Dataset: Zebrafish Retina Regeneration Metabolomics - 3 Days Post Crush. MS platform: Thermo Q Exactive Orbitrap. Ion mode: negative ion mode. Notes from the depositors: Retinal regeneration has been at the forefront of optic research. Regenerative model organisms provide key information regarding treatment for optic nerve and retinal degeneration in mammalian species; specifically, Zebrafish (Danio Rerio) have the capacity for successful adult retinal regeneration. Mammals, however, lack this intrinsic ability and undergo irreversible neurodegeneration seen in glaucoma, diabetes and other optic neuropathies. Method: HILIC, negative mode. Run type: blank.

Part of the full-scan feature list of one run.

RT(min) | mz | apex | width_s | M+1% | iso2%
2.84 | 154.098 | 9.4e4 | 31 | - | -
2.84 | 169.025 | 7.2e4 | 82 | - | -
2.84 | 146.053 | 3.6e4 | 29 | - | -
2.84 | 125.024 | 3.2e4 | 9 | - | -
2.84 | 396.765 | 3.1e4 | 7 | - | -
2.85 | 461.016 | 3.9e4 | 20 | - | -
2.87 | 340.868 | 9.8e4 | 71 | - | -
2.87 | 218.858 | 5.0e4 | 81 | - | -
2.87 | 110.984 | 4.8e4 | 19 | - | -
2.87 | 264.161 | 4.5e4 | 44 | - | -
2.87 | 177.884 | 4.3e4 | 61 | - | -
2.87 | 498.971 | 4.0e4 | 45 | - | -
2.87 | 158.945 | 3.3e4 | 7 | - | -
2.89 | 238.836 | 3.7e4 | 27 | - | -
2.89 | 199.929 | 3.4e4 | 7 | - | -
2.89 | 118.899 | 3.3e4 | 19 | - | -
2.89 | 390.295 | 3.2e4 | 6 | - | -
2.89 | 216.881 | 3.1e4 | 17 | - | -
2.89 | 135.029 | 3.0e4 | 9 | - | -
2.89 | 156.056 | 2.6e4 | 9 | - | -
2.91 | 108.019 | 8.8e4 | 143 | - | -
2.91 | 258.845 | 4.2e4 | 44 | - | -
2.91 | 183.102 | 4.0e4 | 27 | - | -
2.91 | 242.870 | 3.4e4 | 13 | - | -
2.92 | 150.889 | 1.6e5 | 42 | - | -
2.92 | 234.820 | 1.6e5 | 32 | - | -
2.92 | 130.040 | 1.1e5 | 147 | - | -
2.92 | 236.817 | 5.2e4 | 29 | - | -
2.92 | 152.886 | 5.0e4 | 42 | - | -
2.92 | 207.114 | 4.5e4 | 20 | - | -
2.92 | 299.858 | 4.4e4 | 41 | - | -
2.92 | 150.067 | 3.8e4 | 15 | - | -
2.92 | 268.802 | 3.0e4 | 10 | - | -
2.94 | 316.780 | 1.6e5 | 41 | 33 | -
2.94 | 116.025 | 7.1e4 | 149 | - | -
2.94 | 172.939 | 5.7e4 | 91 | - | -
2.94 | 201.859 | 5.0e4 | 46 | - | -
2.94 | 167.065 | 3.9e4 | 13 | - | -
2.94 | 438.687 | 3.8e4 | 16 | - | -
2.94 | 341.825 | 3.7e4 | 12 | - | -
